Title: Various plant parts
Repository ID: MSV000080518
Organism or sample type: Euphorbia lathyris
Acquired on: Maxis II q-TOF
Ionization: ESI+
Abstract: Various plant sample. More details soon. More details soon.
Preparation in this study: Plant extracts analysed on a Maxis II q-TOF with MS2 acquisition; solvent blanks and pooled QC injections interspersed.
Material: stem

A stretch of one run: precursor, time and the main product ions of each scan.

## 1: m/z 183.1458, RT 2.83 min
mz | Abund
----- | -----
156.1364 | 100
72.0832 | 42
183.1478 | 36
85.0655 | 10
157.1422 | 8
72.0992 | 6
85.0277 | 4
131.0865 | 4
72.0480 | 4
159.9661 | 4
163.0699 | 3
71.9400 | 3
125.0377 | 3
73.0979 | 3
148.9672 | 3
113.9642 | 2
97.9670 | 2
86.9893 | 2
124.0704 | 2
114.9617 | 2
159.1514 | 2
105.0317 | 2
160.1561 | 2

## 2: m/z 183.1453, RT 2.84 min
mz | Abund
----- | -----
156.1370 | 100
72.0813 | 59
131.9710 | 8
151.0619 | 6
124.0451 | 6
85.0644 | 4
72.1054 | 4
87.0449 | 4
72.0530 | 4
165.0867 | 4
123.0782 | 4
125.0977 | 3
140.0404 | 3
99.9506 | 3
157.1364 | 3
125.0399 | 3
140.9570 | 3
141.9542 | 3
166.0971 | 3
179.1755 | 2
109.1043 | 2
149.0594 | 2

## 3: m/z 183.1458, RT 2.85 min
mz | Abund
----- | -----
156.1375 | 100
183.1465 | 63
72.0829 | 41
141.9547 | 9
97.9690 | 9
159.9733 | 7
166.0863 | 7
125.0466 | 6
148.9745 | 5
85.0625 | 5
97.0640 | 5
165.0969 | 4
157.1389 | 4
151.0196 | 4
131.9711 | 3
73.0860 | 3
115.0214 | 3
97.8549 | 3

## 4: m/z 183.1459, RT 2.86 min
mz | Abund
----- | -----
156.1378 | 100
183.1464 | 36
72.0810 | 36
141.9570 | 17
97.9670 | 11
113.9654 | 7
165.0943 | 5
77.9114 | 4
142.0495 | 4
152.9532 | 4
111.9066 | 4
137.0663 | 4
165.1224 | 4
89.9358 | 3
110.1012 | 3
72.0530 | 3
72.9416 | 3
159.9674 | 3
157.1439 | 3
123.0825 | 2

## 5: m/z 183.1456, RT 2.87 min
mz | Abund
----- | -----
156.1369 | 100
72.0814 | 44
183.1462 | 28
156.1114 | 6
72.9382 | 4
166.0484 | 4
110.1012 | 4
142.0447 | 4
81.0106 | 3
97.9709 | 3
113.9642 | 3
85.0313 | 3
165.0304 | 3
169.8095 | 3
141.9594 | 3
93.0752 | 3
155.0823 | 3
132.9732 | 3
159.9699 | 2
156.1759 | 2
126.1270 | 2

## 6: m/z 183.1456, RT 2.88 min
mz | Abund
----- | -----
156.1366 | 100
72.0818 | 39
183.1464 | 34
141.9547 | 8
157.1379 | 8
159.9644 | 7
95.0870 | 4
113.9669 | 4
132.9755 | 3
120.0426 | 3
124.0792 | 3
111.1152 | 3
84.9177 | 3
123.0538 | 2
97.9670 | 2
155.0650 | 2
121.1012 | 2
155.8606 | 2

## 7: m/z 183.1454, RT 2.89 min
mz | Abund
----- | -----
156.1374 | 100
72.0822 | 47
183.1467 | 37
141.9563 | 16
159.9690 | 12
85.0652 | 9
123.0793 | 6
157.1430 | 6
72.1071 | 5
113.9632 | 5
88.0195 | 4
107.0892 | 4
73.0861 | 4
156.1636 | 4
106.9596 | 4
157.1639 | 4
126.0490 | 3
119.0840 | 3
149.0449 | 3
155.9327 | 3
147.1193 | 3
165.0944 | 3
114.1256 | 3
156.1062 | 3
137.0547 | 3
139.9534 | 2
102.0863 | 2
83.9551 | 2

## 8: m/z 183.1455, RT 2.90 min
mz | Abund
----- | -----
156.1372 | 100
72.0825 | 53
183.1468 | 43
157.1413 | 19
141.9571 | 9
73.0852 | 9
159.9878 | 8
123.0793 | 7
149.0473 | 5
156.0171 | 4
114.9298 | 4
124.0859 | 4
113.9643 | 4
114.0683 | 3
155.8086 | 3
125.0711 | 3
139.0330 | 3
169.1264 | 3

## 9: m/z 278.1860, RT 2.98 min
mz | Abund
----- | -----
278.1891 | 100
233.1309 | 22
105.0703 | 10
117.0683 | 6
91.0535 | 4
191.0822 | 4
155.0857 | 2
234.1337 | 2
218.1075 | 2
129.0652 | 2
149.0223 | 2
178.0733 | 2
208.1096 | 1
183.0989 | 1
205.1046 | 1
218.9669 | 1
93.0734 | 1
179.0852 | 1
97.0993 | 1
118.0689 | 1
123.0782 | 1
260.9087 | 1
133.0651 | 1
259.9174 | 1
205.1302 | 1
187.1415 | 1
215.1407 | 1
226.2678 | 1

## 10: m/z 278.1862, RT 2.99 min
mz | Abund
----- | -----
278.1880 | 100
233.1306 | 24
105.0676 | 8
91.0558 | 6
117.0696 | 6
191.0831 | 5
234.1325 | 4
149.0211 | 3
155.0824 | 2
179.0825 | 2
205.0979 | 2
218.1168 | 2
193.1057 | 1
221.1106 | 1
218.9593 | 1
178.0744 | 1
259.2049 | 1
117.0484 | 1
233.0277 | 1
165.0892 | 1
87.0375 | 1
129.0709 | 1
107.0686 | 1
73.9331 | 1
234.1853 | 1
252.8256 | 1
143.0797 | 1
156.0916 | 1

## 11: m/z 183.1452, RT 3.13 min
mz | Abund
----- | -----
156.1366 | 100
183.1470 | 22
72.0812 | 21
157.1447 | 12
131.9747 | 6
141.9579 | 6
159.9689 | 5
145.0314 | 4
91.9110 | 3
85.0662 | 3
73.0946 | 3
164.0284 | 3
84.0480 | 3
155.0651 | 3
156.1711 | 3
113.9685 | 3
164.0615 | 3
137.0966 | 2
116.8816 | 2
166.1023 | 2

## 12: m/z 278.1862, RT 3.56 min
mz | Abund
----- | -----
278.1889 | 100
233.1300 | 31
149.0224 | 15
223.0720 | 11
117.0672 | 9
191.0828 | 9
251.0681 | 7
105.0714 | 7
155.0824 | 4
91.0538 | 4
233.0614 | 3
234.1406 | 2
179.0831 | 2
205.1030 | 2
195.0764 | 2
218.1134 | 1
205.0818 | 1
186.1256 | 1
178.0820 | 1
84.0918 | 1
119.0450 | 1
123.0804 | 1
79.0544 | 1
85.9266 | 1
150.8926 | 1
175.0275 | 1
137.0547 | 1
238.8784 | 1

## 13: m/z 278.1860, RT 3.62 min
mz | Abund
----- | -----
278.1884 | 100
233.1299 | 27
223.0726 | 14
149.0214 | 12
251.0685 | 12
105.0680 | 7
91.0535 | 7
117.0682 | 5
218.1062 | 4
234.1312 | 4
155.0914 | 4
191.0852 | 3
224.1238 | 3
205.1009 | 2
195.0761 | 2
223.1174 | 2
219.1112 | 1
167.1092 | 1
150.0246 | 1
167.0813 | 1
156.0856 | 1
93.9268 | 1
179.0984 | 1
146.0338 | 1
220.0553 | 1
229.7829 | 1
148.9575 | 1
164.9437 | 1

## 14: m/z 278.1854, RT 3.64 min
mz | Abund
----- | -----
278.1890 | 100
233.1310 | 30
149.0225 | 19
117.0689 | 9
251.0677 | 8
223.0758 | 8
191.0811 | 5
105.0702 | 5
195.0769 | 4
91.0541 | 4
205.0996 | 3
155.0876 | 3
234.1326 | 3
179.0857 | 3
221.1130 | 2
218.1064 | 2
141.0586 | 2
84.0815 | 2
92.0579 | 1
167.0826 | 1
168.9147 | 1
255.0025 | 1
271.0465 | 1
106.0735 | 1
211.0636 | 1
133.0996 | 1
136.0353 | 1
178.0812 | 1

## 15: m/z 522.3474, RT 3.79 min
mz | Abund
----- | -----
184.0721 | 100
522.3531 | 49
185.0737 | 7

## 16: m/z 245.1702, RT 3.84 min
mz | Abund
----- | -----
115.0386 | 100
133.0487 | 46
144.9932 | 16
226.9053 | 14
171.0944 | 13
109.0691 | 13
229.1988 | 13
186.9240 | 12
203.0797 | 11
139.0730 | 11
185.0452 | 10
227.1778 | 10
142.0496 | 9
210.1085 | 9
204.1719 | 8
73.0283 | 8
226.1782 | 7
229.1747 | 6
203.9986 | 6
71.0878 | 4

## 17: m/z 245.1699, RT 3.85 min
mz | Abund
----- | -----
115.0374 | 100
133.0453 | 44
73.0304 | 25
184.9666 | 14
228.1224 | 13
113.0556 | 12
222.0147 | 11
211.1239 | 11
116.8644 | 11
125.9819 | 10
226.1839 | 10
91.0345 | 10
166.9719 | 10
187.0978 | 9
202.9521 | 8
101.9819 | 8
173.0761 | 8
135.1137 | 7
189.0881 | 6
208.9429 | 6
230.9203 | 4

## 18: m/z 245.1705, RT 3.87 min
mz | Abund
----- | -----
115.0374 | 100
218.1308 | 15
133.1017 | 14
104.0662 | 12
227.1956 | 12
116.0642 | 11
211.1008 | 11
198.9786 | 10
228.2155 | 10
75.9222 | 10
229.1234 | 10
209.1183 | 9
133.0443 | 9
167.1055 | 9
203.9530 | 9
107.0892 | 9
134.0505 | 8
226.2198 | 7
227.1747 | 6
165.1633 | 6
124.1612 | 5
97.0640 | 4

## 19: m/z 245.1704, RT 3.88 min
mz | Abund
----- | -----
115.0366 | 100
133.0455 | 55
73.0283 | 13
71.0961 | 12
226.1122 | 11
119.0862 | 11
175.1089 | 9
221.0767 | 9
120.9263 | 8
105.1112 | 8
158.9884 | 8
186.0849 | 8
211.1326 | 8
131.0865 | 8
181.0056 | 8
178.9813 | 8
181.1554 | 8
103.9304 | 7
173.1285 | 7
203.9758 | 7
192.9207 | 5
207.9528 | 5
193.1555 | 3

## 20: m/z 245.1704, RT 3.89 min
mz | Abund
----- | -----
115.0389 | 100
133.0497 | 51
71.0879 | 39
97.0288 | 16
129.0868 | 13
88.9826 | 13
165.0816 | 12
106.0754 | 11
102.8813 | 11
211.0864 | 11
85.1066 | 11
153.0147 | 10
159.1012 | 10
201.1211 | 10
167.0054 | 10
187.1305 | 9
228.1976 | 9
205.1273 | 9
210.1055 | 9
177.0954 | 8
205.0106 | 8
227.1807 | 7
193.1196 | 6
165.9537 | 4

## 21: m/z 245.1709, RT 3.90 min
mz | Abund
----- | -----
115.0389 | 100
133.0488 | 39
211.1284 | 13
81.0697 | 13
144.9908 | 9
188.1245 | 9
210.0595 | 8
238.8262 | 8
166.0870 | 8
210.1171 | 8
226.1751 | 8
229.0363 | 8
175.1064 | 7
227.0879 | 7
222.9429 | 7
169.0851 | 7
209.1357 | 6
190.9347 | 6
228.0896 | 5
227.1089 | 3

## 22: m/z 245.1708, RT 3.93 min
mz | Abund
----- | -----
115.0391 | 100
133.0491 | 37
73.0368 | 12
139.1128 | 11
183.1786 | 11
126.9456 | 10
203.0967 | 10
151.1663 | 10
198.9928 | 9
123.0805 | 9
209.1993 | 9
142.0496 | 9
120.0384 | 8
204.0214 | 8
146.1012 | 7
226.1782 | 7
98.0596 | 6
114.9149 | 5

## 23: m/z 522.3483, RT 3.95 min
mz | Abund
----- | -----
184.0718 | 100
522.3544 | 45
185.0740 | 6

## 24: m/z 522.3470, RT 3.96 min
mz | Abund
----- | -----
184.0716 | 100
522.3529 | 53
185.0760 | 8

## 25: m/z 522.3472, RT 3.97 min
mz | Abund
----- | -----
184.0723 | 100
522.3532 | 48
185.0749 | 8

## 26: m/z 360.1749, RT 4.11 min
mz | Abund
----- | -----
163.0743 | 100
164.0774 | 13
105.0332 | 10

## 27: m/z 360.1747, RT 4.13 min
mz | Abund
----- | -----
163.0744 | 100
105.0335 | 12
164.0770 | 11

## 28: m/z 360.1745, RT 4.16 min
mz | Abund
----- | -----
163.0742 | 100
105.0324 | 15
164.0765 | 12

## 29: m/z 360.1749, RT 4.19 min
mz | Abund
----- | -----
163.0741 | 100
164.0783 | 10
105.0330 | 10

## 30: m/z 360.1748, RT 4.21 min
mz | Abund
----- | -----
163.0743 | 100
105.0321 | 12
164.0773 | 11

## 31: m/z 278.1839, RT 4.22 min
mz | Abund
----- | -----
278.1879 | 100
233.1308 | 19
149.0232 | 15
235.1676 | 13
221.1151 | 11
117.0700 | 6
155.0851 | 5
234.1333 | 4
161.0928 | 4
159.1142 | 3
91.0559 | 3
105.0683 | 3
222.1211 | 3
191.0840 | 3
177.0905 | 2
162.0978 | 2
205.0954 | 2
218.1126 | 2
193.0943 | 2
160.1186 | 2
184.1158 | 1
159.0781 | 1
218.1207 | 1
203.1117 | 1
178.0898 | 1
179.0802 | 1
236.1801 | 1
147.0809 | 1

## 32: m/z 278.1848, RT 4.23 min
mz | Abund
----- | -----
278.1878 | 100
233.1328 | 17
149.0230 | 15
221.1159 | 12
235.1687 | 10
191.0865 | 8
105.0694 | 7
117.0691 | 5
236.1705 | 4
234.1343 | 4
155.0812 | 3
91.0541 | 3
222.1210 | 3
177.0879 | 3
118.0720 | 2
161.0974 | 2
183.1148 | 2
159.1151 | 2
205.0903 | 2
179.1084 | 2
207.1220 | 2
159.0796 | 2
192.0882 | 1
201.1248 | 1
221.1497 | 1
196.2071 | 1
260.8995 | 1
84.0792 | 1

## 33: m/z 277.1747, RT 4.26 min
mz | Abund
----- | -----
277.1779 | 100
233.1316 | 44
235.1671 | 31
221.1151 | 28
161.0958 | 12
203.1045 | 10
222.1194 | 8
191.0880 | 8
91.0555 | 7
236.1773 | 7
105.0697 | 6
159.1143 | 5
147.0792 | 5
155.0802 | 4
159.0804 | 4
235.2105 | 4
179.0800 | 4
183.1190 | 4
218.1084 | 3
141.0742 | 3
149.0244 | 3
179.1060 | 3
217.1577 | 3
117.0685 | 3
177.1276 | 3
231.1778 | 3
129.0732 | 2
84.0811 | 2

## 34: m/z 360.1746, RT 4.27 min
mz | Abund
----- | -----
163.0736 | 100
105.0329 | 13
164.0780 | 12

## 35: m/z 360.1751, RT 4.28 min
mz | Abund
----- | -----
163.0742 | 100
105.0329 | 14
164.0767 | 12

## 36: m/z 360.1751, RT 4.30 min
mz | Abund
----- | -----
163.0739 | 100
105.0335 | 13
164.0769 | 13

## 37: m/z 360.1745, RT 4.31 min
mz | Abund
----- | -----
163.0737 | 100
164.0772 | 13
105.0325 | 12

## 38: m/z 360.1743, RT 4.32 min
mz | Abund
----- | -----
163.0742 | 100
164.0774 | 12
105.0329 | 11

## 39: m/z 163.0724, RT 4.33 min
mz | Abund
----- | -----
163.0748 | 100
105.0336 | 75
106.0366 | 21
103.0558 | 17
146.0556 | 8
77.0385 | 6
91.0536 | 5
119.0626 | 5
104.9810 | 5
84.9564 | 5
101.0628 | 4
98.9832 | 4
144.9934 | 4
104.0482 | 3
145.0556 | 3

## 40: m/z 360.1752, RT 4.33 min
mz | Abund
----- | -----
163.0743 | 100
164.0768 | 14
105.0331 | 10

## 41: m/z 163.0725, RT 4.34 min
mz | Abund
----- | -----
163.0753 | 100
105.0326 | 87
104.0462 | 16
135.0447 | 9
102.9743 | 8
130.8593 | 8
103.0509 | 6
103.8942 | 6
156.9923 | 6
106.0470 | 5
95.0575 | 4
102.0886 | 3
84.9583 | 3

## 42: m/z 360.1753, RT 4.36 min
mz | Abund
----- | -----
163.0745 | 100
105.0325 | 12
164.0782 | 11

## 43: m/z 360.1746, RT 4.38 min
mz | Abund
----- | -----
163.0742 | 100
164.0772 | 13
105.0330 | 12

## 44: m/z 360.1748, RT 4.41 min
mz | Abund
----- | -----
163.0742 | 100
105.0326 | 16
164.0774 | 13

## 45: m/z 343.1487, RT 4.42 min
mz | Abund
----- | -----
163.0745 | 100
105.0331 | 30
164.0763 | 10
240.2292 | 7
326.0166 | 6
327.2021 | 5
279.0966 | 4
177.1232 | 2
173.1285 | 2

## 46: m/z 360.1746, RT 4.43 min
mz | Abund
----- | -----
163.0741 | 100
105.0332 | 11
164.0771 | 11

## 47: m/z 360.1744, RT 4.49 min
mz | Abund
----- | -----
163.0742 | 100
105.0328 | 16
164.0761 | 12

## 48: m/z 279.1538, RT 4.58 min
mz | Abund
----- | -----
149.0225 | 100
150.0253 | 11
233.1335 | 10
91.0555 | 5
105.0707 | 5
205.0863 | 5
167.0339 | 4
117.0686 | 4
234.1327 | 2

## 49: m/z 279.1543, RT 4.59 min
mz | Abund
----- | -----
149.0224 | 100
233.1308 | 10
150.0250 | 5
91.0553 | 5
167.0306 | 3
205.0850 | 2
234.1313 | 2

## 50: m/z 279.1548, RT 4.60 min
mz | Abund
----- | -----
149.0217 | 100
233.1301 | 10
150.0271 | 7
105.0685 | 5
167.0343 | 3
117.0671 | 3
191.0852 | 2
234.1349 | 2
91.0547 | 2

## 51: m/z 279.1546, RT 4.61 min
mz | Abund
----- | -----
149.0219 | 100
233.1297 | 12
150.0247 | 10
205.0841 | 5
167.0316 | 4
105.0696 | 4
191.0874 | 3
234.1289 | 3
91.0517 | 2
